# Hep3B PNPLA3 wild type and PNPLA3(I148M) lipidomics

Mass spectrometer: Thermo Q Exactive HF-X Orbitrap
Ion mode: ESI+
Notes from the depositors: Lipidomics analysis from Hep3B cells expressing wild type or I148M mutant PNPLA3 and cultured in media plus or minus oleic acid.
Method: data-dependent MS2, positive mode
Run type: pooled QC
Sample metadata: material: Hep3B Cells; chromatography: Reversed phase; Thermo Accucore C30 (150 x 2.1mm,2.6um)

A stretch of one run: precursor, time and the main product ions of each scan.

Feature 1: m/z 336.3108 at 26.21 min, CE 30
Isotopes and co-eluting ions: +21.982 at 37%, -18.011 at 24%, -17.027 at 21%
BIG PEAKS, >25%: [304.9150, 302.7994, 259.0518, 251.2305, 250.8318, 172.1242]

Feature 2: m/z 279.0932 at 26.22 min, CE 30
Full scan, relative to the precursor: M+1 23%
BIG PEAKS, >25%: [279.0930, 214.6048]
MID-SIZE PEAKS, 5-25%: [214.6153, 214.5934, 213.2774, 213.2588, 204.1073, 197.5405, 192.3645, 191.3883, 158.6964, 147.2913, 135.3485, 98.2407, 82.4404, 77.5763, 62.4066]

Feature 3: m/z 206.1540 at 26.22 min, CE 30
BIG PEAKS, >25%: [206.1536]
MID-SIZE PEAKS, 5-25%: [188.1068, 164.9203]
SMALL PEAKS, <5%: [110.1178]

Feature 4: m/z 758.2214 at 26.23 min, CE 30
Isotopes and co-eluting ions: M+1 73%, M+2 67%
BIG PEAKS, >25%: [697.5358, 404.4169, 302.7997, 234.0660, 218.1542, 214.1132]
MID-SIZE PEAKS, 5-25%: [508.0000, 451.0018, 249.0324, 242.8970, 219.2386, 126.9122, 83.9625]

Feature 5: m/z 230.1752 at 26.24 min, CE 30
BIG PEAKS, >25%: [230.1756, 213.1121, 195.1373, 190.8576, 177.0901, 52.9544]

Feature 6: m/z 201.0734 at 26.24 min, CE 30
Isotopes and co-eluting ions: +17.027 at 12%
BIG PEAKS, >25%: [201.0732, 95.0858]
MID-SIZE PEAKS, 5-25%: [183.1111, 151.0751, 122.9397]

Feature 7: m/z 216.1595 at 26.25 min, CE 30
BIG PEAKS, >25%: [193.0221, 181.1229, 95.0631]

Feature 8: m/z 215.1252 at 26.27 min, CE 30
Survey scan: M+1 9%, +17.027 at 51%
BIG PEAKS, >25%: [215.1251]
MID-SIZE PEAKS, 5-25%: [148.8507, 122.1633, 50.9568, 50.9372, 50.0113]

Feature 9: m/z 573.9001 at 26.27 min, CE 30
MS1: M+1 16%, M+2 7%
BIG PEAKS, >25%: [562.6423, 400.1968, 303.0815, 302.7954, 236.9878, 167.0950, 62.9820, 51.0191]

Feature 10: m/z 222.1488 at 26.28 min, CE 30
BIG PEAKS, >25%: [222.1483, 213.9234, 213.9117, 204.1374, 61.9923]

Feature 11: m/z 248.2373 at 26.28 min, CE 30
BIG PEAKS, >25%: [248.2367, 213.9670]
MID-SIZE PEAKS, 5-25%: [243.0207, 237.7566, 213.9558, 148.8410, 61.9911, 53.9334, 50.0801]

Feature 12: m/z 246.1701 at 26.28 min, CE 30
BIG PEAKS, >25%: [151.9125, 150.1312, 84.9602]

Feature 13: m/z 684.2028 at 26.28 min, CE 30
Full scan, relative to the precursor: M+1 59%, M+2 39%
BIG PEAKS, >25%: [489.0390, 320.6818, 302.7842, 269.2625, 244.9260, 96.0658, 86.9414, 70.9683, 54.8987]

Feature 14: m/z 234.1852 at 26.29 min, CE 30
BIG PEAKS, >25%: [234.1850]
MID-SIZE PEAKS, 5-25%: [217.1066, 216.1368, 214.2563, 191.0703, 188.0915, 183.1176, 116.0909, 100.8678, 73.0289]

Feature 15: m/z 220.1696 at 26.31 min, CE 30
BIG PEAKS, >25%: [220.1691]
MID-SIZE PEAKS, 5-25%: [202.1218, 199.8785, 142.8569]

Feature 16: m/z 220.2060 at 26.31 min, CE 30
BIG PEAKS, >25%: [220.2056]
MID-SIZE PEAKS, 5-25%: [202.1223, 169.1696, 126.9059, 101.9814, 55.0420]

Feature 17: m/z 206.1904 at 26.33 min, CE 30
BIG PEAKS, >25%: [206.1903]
MID-SIZE PEAKS, 5-25%: [188.1062, 159.9702, 71.9707]

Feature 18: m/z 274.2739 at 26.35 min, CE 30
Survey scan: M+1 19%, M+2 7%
BIG PEAKS, >25%: [274.2735]
MID-SIZE PEAKS, 5-25%: [256.2620, 233.0772, 94.9868, 61.9076]
SMALL PEAKS, <5%: [209.0030, 100.8940]

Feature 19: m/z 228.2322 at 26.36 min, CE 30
BIG PEAKS, >25%: [228.2319]
MID-SIZE PEAKS, 5-25%: [163.9648, 149.0598, 51.9225]

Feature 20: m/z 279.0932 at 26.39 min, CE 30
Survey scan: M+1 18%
BIG PEAKS, >25%: [279.0929]
MID-SIZE PEAKS, 5-25%: [213.2607, 156.1613, 155.9310, 128.1559, 109.8496, 82.9939, 62.0600]

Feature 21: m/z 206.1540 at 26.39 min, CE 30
BIG PEAKS, >25%: [206.1537]
MID-SIZE PEAKS, 5-25%: [188.1067, 160.0966, 86.0029]

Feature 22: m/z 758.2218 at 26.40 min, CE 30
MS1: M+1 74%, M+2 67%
BIG PEAKS, >25%: [704.6683, 662.8046, 641.3269, 302.8138, 219.9293, 141.9625]

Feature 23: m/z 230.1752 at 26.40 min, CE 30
BIG PEAKS, >25%: [230.1754, 213.1124, 195.1376, 195.1015, 96.9498, 89.1126, 54.9314]

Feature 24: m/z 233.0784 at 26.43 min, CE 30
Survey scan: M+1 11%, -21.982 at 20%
BIG PEAKS, >25%: [233.0777, 214.1238, 214.1120, 192.0280, 61.9888, 57.9005]
MID-SIZE PEAKS, 5-25%: [55.0278, 52.9714]

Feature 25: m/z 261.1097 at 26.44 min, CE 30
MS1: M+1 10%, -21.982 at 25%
BIG PEAKS, >25%: [261.1094, 214.6146, 214.6048, 213.6222, 106.5049]
MID-SIZE PEAKS, 5-25%: [198.8498, 192.4203, 108.4552, 107.6126, 70.7532, 52.8084]

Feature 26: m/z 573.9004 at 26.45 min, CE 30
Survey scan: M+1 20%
BIG PEAKS, >25%: [535.6071, 472.1269, 413.0843, 346.1967, 302.7986, 287.1941, 279.7491, 276.9290, 176.8396, 79.9926]

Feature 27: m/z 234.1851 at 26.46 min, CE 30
BIG PEAKS, >25%: [234.1848]
MID-SIZE PEAKS, 5-25%: [217.1065, 215.2415, 215.2314, 214.2607, 178.8995, 123.0777]

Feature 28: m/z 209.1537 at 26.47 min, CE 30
BIG PEAKS, >25%: [209.1533, 167.0551, 84.9601]
MID-SIZE PEAKS, 5-25%: [128.0490, 80.9005, 61.9922]

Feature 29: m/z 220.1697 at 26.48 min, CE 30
BIG PEAKS, >25%: [220.1693]
MID-SIZE PEAKS, 5-25%: [202.1224, 193.1895, 144.0626, 115.9604]

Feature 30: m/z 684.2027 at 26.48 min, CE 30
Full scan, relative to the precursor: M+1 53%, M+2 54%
BIG PEAKS, >25%: [393.0252, 359.0266, 215.0368, 215.0251, 100.8727, 81.8913, 70.9487]
